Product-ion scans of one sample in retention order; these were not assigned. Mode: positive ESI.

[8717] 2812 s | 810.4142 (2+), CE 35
strong (>30%): 736.6212
medium (5-30%): 666.0848 679.7960 680.5170 722.5777 737.5800 787.8466 788.6940 801.8066 1065.5330 1164.5214 1165.5564 1221.4751
weak (<5%): 727.7831 802.5650 1066.4968 1166.5320 1222.5350

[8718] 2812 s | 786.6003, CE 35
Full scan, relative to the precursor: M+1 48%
strong (>30%): 491.5513 502.4081 506.3000 524.4470 573.4767 575.3085 759.4493 768.0261
medium (5-30%): 410.1832 520.2285 520.9163 526.0051 715.0618 736.9373 739.4960 743.3115 768.9403 777.8200

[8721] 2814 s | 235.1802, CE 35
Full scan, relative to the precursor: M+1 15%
strong (>30%): 86.0516
medium (5-30%): 87.0963
weak (<5%): 166.1791

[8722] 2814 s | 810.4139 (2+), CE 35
strong (>30%): 680.0751 736.4091 737.0678 802.0942 1164.4797
medium (5-30%): 666.1127 681.1494 722.3930 723.0989 737.9985 787.8773 788.5848 793.5876 801.4926 1065.4463 1165.4607 1221.4480 1222.5896

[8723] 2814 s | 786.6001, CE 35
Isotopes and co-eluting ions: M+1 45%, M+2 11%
strong (>30%): 502.4033 506.5557 524.2648 608.7183 613.7045 616.6328 674.5799 743.3946 768.4122
medium (5-30%): 503.4065 595.3967 603.5069 605.5449 688.3468 693.4638 742.6087 759.7325 769.8323

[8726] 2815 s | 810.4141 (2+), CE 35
strong (>30%): 680.0677 736.5719
medium (5-30%): 666.1412 681.1389 722.4083 723.0332 737.5374 788.2151 793.1457 801.7477 1065.4170 1164.4629 1165.5072 1221.4642 1222.5160
weak (<5%): 994.4131 1066.4487 1166.4739

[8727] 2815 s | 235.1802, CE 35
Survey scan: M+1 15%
strong (>30%): 86.0183
medium (5-30%): 87.0468
weak (<5%): 166.1054

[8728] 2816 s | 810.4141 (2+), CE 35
strong (>30%): 679.8079 680.4998 736.3734 737.0662 802.0583 1164.4790
medium (5-30%): 665.8301 666.6180 722.6682 737.9899 788.2073 793.6807 801.4316 1065.4612 1165.5281 1166.5671 1221.4329 1222.6173

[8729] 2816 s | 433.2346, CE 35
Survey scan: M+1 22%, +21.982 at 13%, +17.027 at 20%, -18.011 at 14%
strong (>30%): 335.2554 415.1281
medium (5-30%): 243.1909 261.2331 317.3481
weak (<5%): 154.9797 173.1292 279.1967 313.3085 367.2043 397.1566

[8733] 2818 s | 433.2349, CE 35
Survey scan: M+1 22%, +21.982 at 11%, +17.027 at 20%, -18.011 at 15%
strong (>30%): 335.2971 415.0929
medium (5-30%): 243.2440 261.2488
weak (<5%): 155.0713 173.1566 313.3210 317.2938 416.1080

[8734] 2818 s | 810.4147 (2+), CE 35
strong (>30%): 680.1581 736.6618 802.1193
medium (5-30%): 666.1784 681.0859 722.3875 723.0773 737.5015 788.2838 794.0056 1065.4393 1066.4136 1164.5167 1165.5320 1166.5582 1221.5171 1222.4725
weak (<5%): 803.0580

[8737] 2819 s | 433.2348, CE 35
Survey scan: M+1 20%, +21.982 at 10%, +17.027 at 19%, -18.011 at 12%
strong (>30%): 335.2941 415.1301
medium (5-30%): 243.2601 261.2357
weak (<5%): 173.1152 317.3014 336.1172 416.0908

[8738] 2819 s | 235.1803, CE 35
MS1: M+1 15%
strong (>30%): 86.0389
medium (5-30%): 87.0446
weak (<5%): 166.1206

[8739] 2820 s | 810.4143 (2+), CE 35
strong (>30%): 680.6407 736.4435 737.0967 802.2437
medium (5-30%): 666.1845 666.9678 679.9536 723.1199 788.5737 794.0889 1065.4948 1066.4734 1164.5129 1165.5341 1166.4812 1221.4507 1222.5391
weak (<5%): 787.9683

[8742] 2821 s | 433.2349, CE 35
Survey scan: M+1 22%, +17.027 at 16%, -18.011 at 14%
strong (>30%): 335.2192 415.1377
medium (5-30%): 243.2694 261.1954
weak (<5%): 173.0519 317.3372 336.3857

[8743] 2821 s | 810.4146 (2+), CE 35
strong (>30%): 680.0456 736.3859 737.0504
medium (5-30%): 666.2314 681.0600 722.4138 723.2138 727.6929 787.8782 788.5578 793.5818 801.8507 1065.4353 1066.4280 1164.4758 1165.5095 1221.5596 1222.5586

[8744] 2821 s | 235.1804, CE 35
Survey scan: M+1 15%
strong (>30%): 86.0491
medium (5-30%): 87.0328
weak (<5%): 166.1143

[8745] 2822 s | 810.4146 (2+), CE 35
strong (>30%): 680.1887 736.3746 737.0146 802.0272
medium (5-30%): 666.2106 680.9880 722.7562 788.2743 789.0371 793.5335 994.3934 1065.4893 1066.4871 1164.5422 1165.5295 1166.4822 1221.5260 1222.4874

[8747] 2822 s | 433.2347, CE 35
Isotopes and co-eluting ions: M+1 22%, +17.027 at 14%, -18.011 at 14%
strong (>30%): 335.2402 415.1054
medium (5-30%): 243.2355 261.2578
weak (<5%): 155.0037 173.1082 279.3175 336.2896

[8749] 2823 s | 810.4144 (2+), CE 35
strong (>30%): 680.0663 736.6204
medium (5-30%): 666.2650 681.0536 722.3535 723.0027 737.5466 787.8166 788.5813 801.8653 1065.4031 1164.4780 1165.4821 1221.4943 1222.4996
weak (<5%): 793.5916 994.4278 1066.4312

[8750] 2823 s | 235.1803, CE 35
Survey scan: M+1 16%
strong (>30%): 86.0099
medium (5-30%): 87.0324
weak (<5%): 166.0968

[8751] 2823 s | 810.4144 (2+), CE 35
strong (>30%): 680.1273 736.3050 737.0384 801.8350 802.5156
medium (5-30%): 665.8180 666.5232 680.8944 722.6542 787.9949 788.6981 994.3924 1065.4243 1066.4746 1164.4525 1165.5015 1221.5229 1222.4933

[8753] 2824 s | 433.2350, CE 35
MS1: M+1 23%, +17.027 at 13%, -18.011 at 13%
strong (>30%): 335.3076 415.0907
medium (5-30%): 261.2656
weak (<5%): 173.1476 317.3155

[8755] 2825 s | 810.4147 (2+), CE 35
strong (>30%): 680.0440 736.5892
medium (5-30%): 665.9127 666.7041 681.0612 722.6739 728.0392 737.5998 788.0508 793.3486 801.7191 994.4366 1065.4430 1164.4833 1165.4568 1166.5360 1221.5347 1222.4938

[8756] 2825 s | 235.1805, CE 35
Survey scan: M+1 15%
strong (>30%): 86.0360
medium (5-30%): 87.0979
weak (<5%): 166.0065

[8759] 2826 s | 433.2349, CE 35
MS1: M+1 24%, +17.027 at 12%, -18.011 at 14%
strong (>30%): 335.2987 415.1148
medium (5-30%): 243.2638 261.2408
weak (<5%): 155.0850 173.0742 279.1537 317.2982

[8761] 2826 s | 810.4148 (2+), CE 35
strong (>30%): 736.6071
medium (5-30%): 666.0934 679.8187 680.4929 722.3784 723.1155 737.5428 788.1215 793.6997 802.0908 1065.4650 1164.4576 1165.4529 1221.5098 1222.5706
weak (<5%): 994.4733 1066.4724 1166.5226

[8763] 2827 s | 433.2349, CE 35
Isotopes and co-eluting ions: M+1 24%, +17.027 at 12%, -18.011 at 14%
strong (>30%): 262.2135 336.2558 416.2478
medium (5-30%): 261.2644 318.3610
weak (<5%): 155.1338 173.0270 280.2829 360.2798

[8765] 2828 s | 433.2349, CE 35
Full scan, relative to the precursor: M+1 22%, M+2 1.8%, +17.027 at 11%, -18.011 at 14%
strong (>30%): 335.2730 415.0671
medium (5-30%): 243.2086 261.2183
weak (<5%): 155.0624 173.1059 317.3691 336.2035

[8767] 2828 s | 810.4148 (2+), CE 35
strong (>30%): 736.5900
medium (5-30%): 665.8260 666.5566 679.8683 680.5484 722.6061 727.9991 737.5790 787.8207 788.5294 793.6527 801.4907 802.2073 1065.4370 1164.4873 1165.5253 1221.5145
weak (<5%): 1222.5167

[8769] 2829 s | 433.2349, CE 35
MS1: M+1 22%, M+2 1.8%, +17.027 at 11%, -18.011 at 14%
strong (>30%): 336.2524
medium (5-30%): 244.2944 261.2933 262.2582 318.3654 415.6696 416.2936
weak (<5%): 173.0331 280.2009

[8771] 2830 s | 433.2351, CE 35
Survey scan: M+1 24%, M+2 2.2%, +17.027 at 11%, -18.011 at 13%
strong (>30%): 335.2350 415.1284
medium (5-30%): 243.2672 261.2238
weak (<5%): 173.1184 317.3201 336.2934

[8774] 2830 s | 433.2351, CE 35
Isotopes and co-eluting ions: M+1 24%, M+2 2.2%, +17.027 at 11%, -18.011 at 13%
strong (>30%): 335.2765 415.1122
medium (5-30%): 243.2737 261.2401 336.3108
weak (<5%): 173.1057 262.2298 317.3394 416.2223

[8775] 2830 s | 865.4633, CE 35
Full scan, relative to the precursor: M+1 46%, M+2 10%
strong (>30%): 749.3400 767.2596 828.8126 846.5790 847.3870
medium (5-30%): 415.2354 501.2925 570.4078 584.9970 591.4449 637.5026 676.2422 679.6527 733.3859 778.3137 804.8052 832.8477 845.5580

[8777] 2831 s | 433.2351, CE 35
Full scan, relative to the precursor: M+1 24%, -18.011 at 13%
strong (>30%): 335.3013 415.1187
medium (5-30%): 243.2920 261.1579
weak (<5%): 173.0732 317.3176 336.2625

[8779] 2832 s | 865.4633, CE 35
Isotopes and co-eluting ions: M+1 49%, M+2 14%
strong (>30%): 335.3031 415.2370 846.5049
medium (5-30%): 261.3204 433.1208 828.7742 845.2002
weak (<5%): 317.3603 455.1722 595.6409 749.2229 766.9655 827.7735 847.7876

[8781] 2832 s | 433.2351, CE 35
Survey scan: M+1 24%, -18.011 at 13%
strong (>30%): 336.2433 416.1038
medium (5-30%): 244.2229 261.2115 262.2544 318.3532
weak (<5%): 173.2053 243.2513 280.2209 368.2114

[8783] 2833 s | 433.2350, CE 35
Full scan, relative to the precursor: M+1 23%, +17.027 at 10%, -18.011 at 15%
strong (>30%): 335.2710 415.0947
medium (5-30%): 243.2208 261.2383
weak (<5%): 155.1098 173.1002 279.2343 317.2943 336.1565

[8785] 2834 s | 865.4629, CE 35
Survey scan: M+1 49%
strong (>30%): 335.3107 415.0401 846.7855
medium (5-30%): 261.3067 433.2411 828.7012 845.8384
weak (<5%): 243.2415 317.2029 455.2875 595.3085 731.5777 749.2308 767.1718 827.3934

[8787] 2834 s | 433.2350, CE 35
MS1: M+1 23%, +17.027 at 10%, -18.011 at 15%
strong (>30%): 336.2379
medium (5-30%): 262.2199 318.2934 416.2592
weak (<5%): 172.9612 243.2378 280.2036 368.1558 398.1429

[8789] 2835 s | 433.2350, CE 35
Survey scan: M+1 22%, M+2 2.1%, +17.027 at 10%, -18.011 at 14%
strong (>30%): 335.2807 415.0995
medium (5-30%): 243.2425 261.2198
weak (<5%): 173.1113 279.2903 317.3429 336.1782

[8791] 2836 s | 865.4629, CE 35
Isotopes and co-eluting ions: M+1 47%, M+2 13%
strong (>30%): 335.3046 846.5461
medium (5-30%): 261.2382 415.1249 433.0079 828.0341 828.8525
weak (<5%): 317.3457 414.3961 455.2383 749.1546 766.9706 844.6516 845.2839

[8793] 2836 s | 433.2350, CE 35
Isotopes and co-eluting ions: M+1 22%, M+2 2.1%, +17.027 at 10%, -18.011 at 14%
strong (>30%): 262.3023 336.3259 416.1934
medium (5-30%): 244.2552 318.3120 335.7249
weak (<5%): 173.1299 243.2150 279.9584 314.1615

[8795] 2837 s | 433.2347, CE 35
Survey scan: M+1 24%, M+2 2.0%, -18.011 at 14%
strong (>30%): 335.3010 415.1415
medium (5-30%): 243.2545 261.2671
weak (<5%): 173.1842 317.3450

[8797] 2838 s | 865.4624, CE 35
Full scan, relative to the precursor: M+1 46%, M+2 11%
strong (>30%): 335.2557 415.1497 846.7007
medium (5-30%): 261.3047 433.0931 828.1350 828.8134 845.6684
weak (<5%): 317.3651 432.4546 455.0616 748.9104 767.0126 844.7072

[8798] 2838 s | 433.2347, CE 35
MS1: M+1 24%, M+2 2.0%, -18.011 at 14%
strong (>30%): 335.2846 415.1382
medium (5-30%): 243.2390 261.2370 336.2635
weak (<5%): 155.1161 173.0464 244.2986 262.2175 279.2093 317.2825 416.2253

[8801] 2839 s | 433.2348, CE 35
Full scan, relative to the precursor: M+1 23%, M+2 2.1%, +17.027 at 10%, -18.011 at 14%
strong (>30%): 335.2575 415.1383
medium (5-30%): 243.2570 261.2413
weak (<5%): 155.0762 173.1520 279.2289 317.2959 336.2745

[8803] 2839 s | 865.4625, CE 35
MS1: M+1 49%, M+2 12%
strong (>30%): 335.2897 415.0807 846.5552
medium (5-30%): 261.2166 433.2258 827.9503 828.8359 845.2836
weak (<5%): 455.2471 595.3472 749.2923 767.0386 847.9365

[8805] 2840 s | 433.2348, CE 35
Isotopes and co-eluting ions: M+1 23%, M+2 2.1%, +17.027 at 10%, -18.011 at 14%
strong (>30%): 336.1803 416.2528
medium (5-30%): 261.2184 262.2447 318.2275
weak (<5%): 155.1039 280.2854 415.5013

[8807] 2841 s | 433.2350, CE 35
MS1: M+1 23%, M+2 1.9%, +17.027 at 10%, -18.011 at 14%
strong (>30%): 335.2714 415.1202
medium (5-30%): 261.1794
weak (<5%): 173.0951 317.2950 336.3018

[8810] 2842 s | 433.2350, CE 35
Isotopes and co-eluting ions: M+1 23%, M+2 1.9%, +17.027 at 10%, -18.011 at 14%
strong (>30%): 335.2733 415.1246
medium (5-30%): 243.2272 261.2157 336.3257 416.1648
weak (<5%): 154.9833 173.1148 262.2010 279.2238 317.2928

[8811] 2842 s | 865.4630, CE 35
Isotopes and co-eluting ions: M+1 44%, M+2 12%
strong (>30%): 262.2244 846.0312 846.9189 847.5332
medium (5-30%): 378.9540 415.2631 590.7249 592.6343 607.1583 609.2913 631.1577 632.7332 751.4376 767.2256 805.5046 819.2979 820.2270 848.5375

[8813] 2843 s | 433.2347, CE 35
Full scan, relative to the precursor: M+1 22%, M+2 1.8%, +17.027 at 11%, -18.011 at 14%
strong (>30%): 335.2869 415.0939
medium (5-30%): 243.2631 261.2806
weak (<5%): 155.1297 173.0597 317.3216

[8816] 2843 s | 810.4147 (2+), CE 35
strong (>30%): 680.0874 736.3314 737.1299 1164.4680
medium (5-30%): 665.9102 666.7134 681.0899 722.6356 727.9004 787.8500 788.5798 793.1552 801.8945 994.3850 1065.4095 1165.5437 1166.4633 1221.6013

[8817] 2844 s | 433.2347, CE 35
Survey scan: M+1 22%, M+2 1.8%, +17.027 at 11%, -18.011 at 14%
strong (>30%): 336.2465 416.0779
medium (5-30%): 244.2195 262.2716 318.3083
weak (<5%): 173.1432 278.2543 280.2461

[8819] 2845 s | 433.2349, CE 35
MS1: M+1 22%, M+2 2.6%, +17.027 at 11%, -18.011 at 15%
strong (>30%): 335.2879 415.1075
medium (5-30%): 261.2423
weak (<5%): 173.1136 317.2628

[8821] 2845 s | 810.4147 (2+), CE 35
strong (>30%): 679.7995 680.5403 736.5560
medium (5-30%): 665.8093 666.5210 722.6288 737.5123 788.0696 793.2018 801.7838 1065.4528 1066.5627 1164.4607 1165.5215 1221.3818
weak (<5%): 794.1238 994.4456 1222.5117

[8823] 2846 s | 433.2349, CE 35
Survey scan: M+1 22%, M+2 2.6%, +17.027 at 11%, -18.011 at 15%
strong (>30%): 262.2608 336.2802 416.1368
medium (5-30%): 244.2543 261.2529 318.3383
weak (<5%): 173.0264 243.2472 335.3467 398.0828

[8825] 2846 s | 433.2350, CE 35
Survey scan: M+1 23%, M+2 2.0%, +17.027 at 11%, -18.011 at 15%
strong (>30%): 335.2891 415.1117
medium (5-30%): 243.2276 261.2404
weak (<5%): 173.1732 279.2051 317.3401

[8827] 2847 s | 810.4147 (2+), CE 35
strong (>30%): 679.7865 680.5690 736.3345 737.0701 1164.5190
medium (5-30%): 665.8575 666.7068 722.7509 788.0748 789.1431 793.1108 801.8405 994.3337 1065.4468 1066.4072 1165.5966 1221.5177 1222.5374

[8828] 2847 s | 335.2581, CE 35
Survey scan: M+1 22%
strong (>30%): 243.2249 261.2376 317.2721
medium (5-30%): 109.0386 121.1071 133.1349 135.1415 145.1597 147.1046 159.1762 161.2084 163.1600 173.1565 187.2123 244.2284 262.2914 299.3074 318.3043

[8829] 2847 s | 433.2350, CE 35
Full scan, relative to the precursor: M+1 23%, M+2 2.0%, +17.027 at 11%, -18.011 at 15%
strong (>30%): 336.2521
medium (5-30%): 244.2401 261.3245 262.2488 318.3450 416.2483
weak (<5%): 172.9074 174.1756 177.1560 243.1107 292.1935 368.0685 415.4590

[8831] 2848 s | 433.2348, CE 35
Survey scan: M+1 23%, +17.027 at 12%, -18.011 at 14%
strong (>30%): 335.2875 415.0854
medium (5-30%): 243.2509 261.2532
weak (<5%): 173.1725 279.3127 317.3057

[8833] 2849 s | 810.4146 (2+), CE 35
strong (>30%): 680.0499 736.3991 737.0631 1164.4628
medium (5-30%): 666.0974 681.1676 722.5831 723.6331 738.0010 788.1000 793.6198 801.6938 994.3516 1065.5854 1066.4856 1165.5170 1221.4705 1222.5361

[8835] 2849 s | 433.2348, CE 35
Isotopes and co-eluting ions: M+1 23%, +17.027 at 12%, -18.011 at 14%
strong (>30%): 336.2907 416.0834
medium (5-30%): 244.2584 261.2896 262.3004 318.3884
weak (<5%): 314.2523

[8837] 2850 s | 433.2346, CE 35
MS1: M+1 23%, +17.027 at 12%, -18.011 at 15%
strong (>30%): 335.2650 415.0882
medium (5-30%): 243.2098 261.2072
weak (<5%): 173.1067 317.2936 336.2970

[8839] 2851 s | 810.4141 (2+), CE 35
strong (>30%): 679.8220 680.6445 736.3529 737.1741
medium (5-30%): 665.8154 666.5109 722.6072 787.8515 788.5250 793.5356 801.8993 1065.4565 1066.4401 1164.4905 1165.4607 1166.4514 1221.5105 1222.5297

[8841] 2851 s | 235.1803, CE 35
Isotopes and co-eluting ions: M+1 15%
strong (>30%): 86.0694 87.0828
medium (5-30%): 166.0444
weak (<5%): 151.0542 221.1969 227.1572

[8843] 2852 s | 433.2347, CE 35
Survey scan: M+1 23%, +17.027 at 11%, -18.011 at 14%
strong (>30%): 335.3126
medium (5-30%): 243.3066 261.2659 415.1641
weak (<5%): 155.1605 173.0669 317.3145

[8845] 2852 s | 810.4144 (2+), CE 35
strong (>30%): 680.1083 736.5987
medium (5-30%): 665.8642 666.5737 681.0063 722.4233 723.1710 737.4827 788.0688 793.4622 801.7221 1065.4581 1164.3938 1165.5288 1221.4431
weak (<5%): 794.1420 1066.4476 1222.5417

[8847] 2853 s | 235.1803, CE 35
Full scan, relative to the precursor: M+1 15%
strong (>30%): 86.0723 87.0606
medium (5-30%): 166.1159
weak (<5%): 151.1453

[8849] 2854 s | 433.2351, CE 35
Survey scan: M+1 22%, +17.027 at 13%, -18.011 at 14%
strong (>30%): 335.2621 415.1070
medium (5-30%): 243.2263 261.2125
weak (<5%): 155.0063 173.0442 317.3526 336.3484 416.1064

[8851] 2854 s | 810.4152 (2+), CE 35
strong (>30%): 680.0581 736.6061
medium (5-30%): 666.0130 680.9250 722.3354 723.1091 737.5500 788.1288 793.2244 802.0328 1065.4105 1164.4688 1165.4822 1221.5352
weak (<5%): 727.9116 994.3640 1066.3882 1222.5334

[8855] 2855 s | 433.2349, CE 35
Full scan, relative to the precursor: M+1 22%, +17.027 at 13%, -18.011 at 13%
strong (>30%): 335.2778 415.0864
medium (5-30%): 243.2360 261.2106
weak (<5%): 173.0717 317.3124 336.1968

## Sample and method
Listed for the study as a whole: Jatropha curcas, blank sample
MS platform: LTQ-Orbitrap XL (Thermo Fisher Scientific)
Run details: tissue: fruit; isolate: KDRI2022_SE15_JC0002; dev stage: stage 2; organism: Jatropha curcas
Data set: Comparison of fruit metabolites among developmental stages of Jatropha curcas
